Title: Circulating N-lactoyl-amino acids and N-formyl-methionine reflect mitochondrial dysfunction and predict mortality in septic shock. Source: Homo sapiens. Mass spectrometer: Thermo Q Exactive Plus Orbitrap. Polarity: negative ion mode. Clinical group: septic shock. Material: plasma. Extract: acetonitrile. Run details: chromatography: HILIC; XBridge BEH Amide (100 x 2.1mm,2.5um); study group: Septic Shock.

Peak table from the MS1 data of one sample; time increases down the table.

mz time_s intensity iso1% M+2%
439.162 204 1.4e5 - -
276.978 204 1.2e5 - -
323.077 204 1.2e5 - -
116.929 204 1.2e5 - -
278.100 204 1.1e5 - -
143.108 204 9.7e4 - -
245.078 205 1.4e6 14 -
185.022 205 9.7e5 - -
463.049 205 7.3e5 24 -
208.935 205 4.6e5 - -
187.019 205 3.2e5 - -
253.020 205 2.6e5 - -
158.119 205 1.8e5 - -
152.044 205 1.6e5 - -
179.029 205 1.5e5 - -
289.093 205 1.4e5 - -
158.939 205 1.3e5 - -
375.166 205 1.2e5 - -
166.835 205 1.1e5 - -
134.865 205 9.4e4 - -
195.010 206 2.9e5 - -
210.932 206 2.2e5 - -
385.029 206 1.6e5 - -
495.297 206 1.4e5 - -
248.024 207 1.3e6 9 -
193.013 207 9.4e5 - -
114.031 207 8.0e5 - -
243.028 207 6.5e5 - -
97.005 207 4.8e5 - -
137.036 207 3.9e5 - -
330.919 207 3.0e5 - -
276.055 207 2.5e5 - -
164.840 207 2.4e5 - -
162.042 207 2.1e5 - -
158.034 207 1.8e5 - -
258.921 207 1.5e5 - -
332.916 207 1.2e5 - -
309.101 208 2.3e5 - -
198.954 211 5.4e5 - -
240.064 211 2.7e5 - -
245.025 211 2.1e5 - -
331.095 211 1.4e5 - -
250.072 211 1.4e5 - -
143.071 211 8.6e4 - -
106.042 211 8.6e4 - -
619.289 212 1.6e6 34 11
127.051 212 1.1e6 - -
163.025 212 2.2e5 - -
470.182 212 2.0e5 - -
599.321 212 1.8e5 - -
125.946 212 1.5e5 - -
144.970 212 1.5e5 - -
197.958 212 1.4e5 - -
390.120 212 9.7e4 - -
251.945 212 9.6e4 - -
242.062 212 9.5e4 - -
146.025 212 8.4e4 - -
128.035 213 7.8e5 - -
597.305 213 4.1e5 - -
239.060 213 1.3e5 - -
115.015 213 1.0e5 - -
318.988 213 1.0e5 - -
199.954 213 7.7e4 - -
595.289 214 1.2e6 28 -
103.040 214 1.2e6 - -
257.963 214 4.2e5 - -
278.055 214 2.1e5 - -
602.178 214 1.8e5 - -
123.949 214 1.7e5 - -
332.077 214 1.6e5 - -
313.120 214 1.3e5 - -
201.027 214 1.1e5 - -
283.012 214 8.8e4 - -
112.040 214 8.5e4 - -
394.155 214 7.6e4 - -
336.160 214 6.2e4 - -
75.009 215 1.7e6 - -
479.229 215 8.6e5 27 -
252.942 215 4.3e5 - -
140.976 215 4.1e5 - -
129.056 215 3.9e5 - -
204.030 215 3.7e5 - -
216.030 215 2.4e5 - -
192.050 215 1.8e5 - -
295.082 215 1.7e5 - -
362.154 215 8.3e4 - -
739.803 216 1.5e6 14 -
71.014 216 1.3e6 - -
262.620 216 7.9e5 - -
156.067 216 5.8e5 - -
325.093 216 5.5e5 - -
72.993 216 5.3e5 - -
238.072 216 3.5e5 - -
89.970 216 2.8e5 - -
189.017 216 2.3e5 - -
526.248 216 2.3e5 - -
445.208 216 1.7e5 - -
450.054 216 1.6e5 - -
312.909 216 1.2e5 - -
160.040 216 9.2e4 - -
173.005 216 8.7e4 - -
363.039 218 9.5e5 - -
263.628 218 5.9e5 - -
167.035 218 5.8e5 - -
279.112 218 4.9e5 - -
370.146 218 4.9e5 - -
87.973 218 3.8e5 - -
74.025 218 3.3e5 - -
455.156 218 2.8e5 - -
232.977 218 2.6e5 - -
569.274 218 2.3e5 - -
267.100 218 1.9e5 - -
123.048 218 9.3e4 - -
242.117 219 1.2e6 - -
307.119 219 1.1e6 - -
201.035 219 8.7e5 - -
279.093 219 8.7e5 - -
139.985 219 8.2e5 - -
335.135 219 7.9e5 - -
265.447 219 6.3e5 - -
252.088 219 5.9e5 - -
142.973 219 5.8e5 - -
528.264 219 4.7e5 - -
363.167 219 3.9e5 - -
112.999 219 3.6e5 - -
197.129 219 3.3e5 - -
195.976 219 3.0e5 - -
219.114 220 1.6e6 - -
91.055 220 9.8e5 - -
82.954 220 8.1e5 - -
273.976 220 6.8e5 - -
101.072 220 6.4e5 - -
262.095 220 5.2e5 - -
362.088 220 4.8e5 - -
72.009 220 4.7e5 - -
125.036 220 4.1e5 - -
239.104 220 4.0e5 - -
283.264 220 3.9e5 - -
152.002 221 1.2e6 - -
112.986 221 1.1e6 - -
70.946 221 8.6e5 - -
505.231 221 7.3e5 - -
88.004 221 5.9e5 - -
146.059 221 4.4e5 - -
148.040 221 4.2e5 - -
235.042 221 4.2e5 - -
195.043 221 4.1e5 - -
198.024 221 3.1e5 - -
119.045 221 2.7e5 - -
394.119 222 1.6e6 - -
143.035 222 1.4e6 - -
262.958 222 1.4e6 - -
102.020 222 1.3e6 - -
158.082 222 1.3e6 - -
201.113 222 1.3e6 - -
116.035 222 1.1e6 - -
377.052 222 1.0e6 - -
276.055 222 1.0e6 - -
259.979 222 1.0e6 - -
70.772 222 1.0e6 - -
126.031 222 1.0e6 - -
359.135 222 9.4e5 - -
72.943 222 9.4e5 - -
71.014 222 8.9e5 - -
315.073 222 8.6e5 - -
277.002 222 8.2e5 - -
90.019 222 8.2e5 - -
203.023 222 7.0e5 - -
452.193 222 6.9e5 - -
402.087 222 5.4e5 - -
193.035 222 5.2e5 - -
139.010 222 5.0e5 - -
105.019 222 3.9e5 - -
174.077 222 3.4e5 - -
124.040 222 3.2e5 - -
127.048 222 2.1e5 - -
303.053 223 1.7e6 - -
151.026 223 1.6e6 - -
173.082 223 1.5e6 - -
137.987 223 1.3e6 - -
255.233 223 1.2e6 - -
333.119 223 1.1e6 - -
177.023 223 1.0e6 - -
347.171 223 1.0e6 - -
233.045 223 1.0e6 - -
327.072 223 9.6e5 - -
298.042 223 9.6e5 - -
361.151 223 8.8e5 - -
134.013 223 8.5e5 - -
379.104 223 8.0e5 - -
115.004 223 7.5e5 - -
411.203 223 7.2e5 - -
251.129 223 6.8e5 - -
98.036 223 6.4e5 - -
182.950 223 6.1e5 - -
291.091 223 5.5e5 - -
224.070 223 5.0e5 - -
331.103 223 4.8e5 - -
77.016 223 4.1e5 - -
217.086 223 4.1e5 - -
145.051 223 3.9e5 - -
84.951 223 3.4e5 - -
229.001 223 3.1e5 - -
130.051 223 3.0e5 - -
187.098 223 2.7e5 - -
184.947 223 2.1e5 - -
180.034 224 1.6e6 - -
534.119 224 8.8e5 29 -
202.109 224 7.4e5 - -
115.040 224 7.2e5 - -
461.179 224 7.0e5 - -
371.099 224 6.6e5 - -
131.035 224 6.5e5 - -
111.045 224 6.4e5 - -
140.018 224 3.6e5 - -
83.014 224 2.8e5 - -
218.031 224 2.5e5 - -
132.868 224 1.9e5 - -
232.029 226 1.6e6 - -
128.047 226 1.2e6 - -
276.018 226 1.1e6 - -
201.054 226 8.8e5 - -
221.103 226 7.1e5 - -
321.155 226 6.6e5 - -
305.054 226 6.2e5 - -
498.063 226 5.7e5 - -
74.025 226 5.6e5 - -
269.061 226 4.6e5 - -
288.018 226 4.5e5 - -
479.229 226 3.5e5 - -
112.040 226 3.4e5 - -
349.151 226 3.1e5 - -
242.044 226 2.6e5 - -
284.024 226 1.8e5 - -
311.995 227 1.6e6 - -
294.055 227 1.4e6 - -
355.061 227 1.2e6 - -
253.145 227 1.2e6 - -
322.099 227 1.0e6 - -
274.003 227 9.6e5 - -
366.065 227 8.1e5 23 -
229.119 227 7.8e5 - -
305.034 227 6.1e5 - -
381.132 227 6.0e5 - -
246.007 227 5.2e5 - -
225.024 227 5.2e5 - -
410.124 227 5.0e5 - -
313.992 227 4.8e5 - -
236.103 227 4.7e5 - -
464.302 227 4.3e5 - -
243.160 227 3.7e5 - -
163.061 227 3.4e5 - -
108.902 227 3.4e5 - -
152.884 227 3.4e5 - -
252.004 227 3.0e5 - -
150.887 227 2.7e5 - -
196.093 227 1.6e5 - -
481.093 228 1.5e6 - -
172.991 228 1.3e6 - -
289.039 228 1.2e6 17 -
79.957 228 7.2e5 - -
602.178 228 5.6e5 - -
265.953 228 5.3e5 - -
157.087 228 4.0e5 - -
153.019 228 3.4e5 - -
136.040 228 2.6e5 - -
130.087 228 2.4e5 - -
284.125 228 2.3e5 - -
223.061 228 1.7e5 - -
624.160 228 1.6e5 - -
85.005 229 1.1e6 - -
197.808 229 8.2e5 - -
409.009 229 5.8e5 - -
195.811 229 5.6e5 - -
502.114 229 5.4e5 - -
186.114 229 4.8e5 - -
274.940 229 3.8e5 - -
273.146 229 3.4e5 - -
344.146 229 3.3e5 - -
98.967 229 3.2e5 - -
570.086 229 2.6e5 - -
223.082 229 1.8e5 - -
116.973 229 1.3e5 - -
262.039 230 1.3e6 - -
227.104 230 1.2e6 - -
101.061 230 1.2e6 7 -
300.019 230 1.1e6 - -
539.250 230 1.1e6 25 -
135.895 230 8.7e5 - -
157.027 230 8.1e5 - -
504.108 230 6.1e5 - -
272.104 230 5.3e5 - -
132.900 230 4.4e5 - -
199.805 230 3.7e5 - -
137.892 230 3.5e5 - -
216.872 230 3.1e5 - -
159.024 230 2.8e5 - -
149.506 230 2.3e5 - -
164.057 230 2.1e5 - -
123.045 230 1.7e5 - -
147.047 230 1.6e5 - -
159.116 230 1.3e5 - -
167.837 230 1.2e5 - -
109.041 230 1.1e5 - -
153.869 230 1.0e5 - -
221.067 230 8.4e4 - -
121.051 231 1.5e6 - -
305.070 231 9.7e5 - -
96.970 231 7.5e5 - -
193.035 231 6.9e5 - -
664.157 231 6.7e5 30 -
296.063 231 5.9e5 - -
277.075 231 5.0e5 16 36
321.064 231 3.7e5 - -
443.052 231 2.7e5 - -
440.860 231 2.7e5 - -
568.773 231 2.7e5 - -
197.997 231 2.3e5 - -
239.129 231 1.9e5 - -
393.120 231 1.2e5 - -
298.043 233 1.1e6 8 -
263.051 233 7.1e5 - -
462.098 233 7.0e5 - -
537.234 233 4.8e5 34 -
511.291 233 4.4e5 33 -
159.103 233 4.3e5 - -
260.041 233 4.2e5 - -
317.038 233 3.6e5 - -
267.124 233 3.4e5 - -
305.044 233 3.1e5 - -
167.035 233 2.8e5 - -
219.061 233 2.5e5 - -
387.080 233 2.3e5 - -
314.029 233 1.8e5 - -
394.031 233 1.7e5 - -
157.123 233 1.1e5 - -
143.108 233 1.0e5 - -
348.073 233 9.8e4 - -
285.146 233 7.6e4 - -
220.065 233 6.9e4 - -
363.049 234 4.1e5 - -
225.113 234 4.1e5 - -
355.036 234 3.5e5 - -
399.166 234 2.7e5 - -
366.036 234 2.4e5 - -
344.055 234 1.8e5 - -
365.046 234 1.5e5 - -
290.143 234 1.3e5 - -
696.219 234 1.1e5 - -
99.020 234 9.7e4 - -
335.135 234 7.9e4 - -
293.176 234 6.9e4 - -
87.045 235 1.3e6 - -
83.025 235 1.1e6 - -
525.271 235 6.4e5 28 -
124.002 235 2.8e5 - -
241.145 235 2.4e5 - -
189.041 235 1.5e5 - -
825.840 235 1.5e5 - -
198.114 235 1.2e5 - -
171.116 235 9.3e4 - -
189.077 235 9.2e4 - -
252.122 235 9.1e4 - -
330.029 235 9.0e4 - -
238.072 235 9.0e4 - -
118.041 235 7.0e4 - -
789.863 235 6.5e4 - -
320.067 235 6.4e4 - -
225.063 236 1.5e6 9 -
261.088 236 9.7e5 13 -
388.162 236 6.6e5 18 -
378.063 236 6.3e5 - -
258.098 236 3.6e5 - -
243.018 236 2.9e5 - -
363.109 236 2.5e5 - -
161.082 236 2.4e5 - -
132.013 236 2.3e5 - -
201.008 236 2.0e5 - -
233.103 236 1.5e5 - -
262.987 236 1.5e5 - -
360.066 236 1.2e5 - -
262.076 236 1.2e5 - -
195.078 236 8.0e4 - -
106.041 236 7.9e4 - -
195.087 236 7.5e4 - -
83.050 237 9.2e5 - -
184.062 237 6.5e5 - -
159.030 237 6.5e5 - -
325.081 237 4.2e5 - -
347.171 237 3.0e5 - -
170.057 237 2.0e5 - -
189.113 237 1.8e5 - -
385.031 237 1.7e5 - -
211.048 237 1.6e5 - -
365.090 237 1.6e5 - -
171.041 237 1.4e5 - -
236.057 237 1.1e5 - -
445.184 237 9.6e4 - -
325.050 237 8.4e4 - -
228.009 237 8.0e4 - -
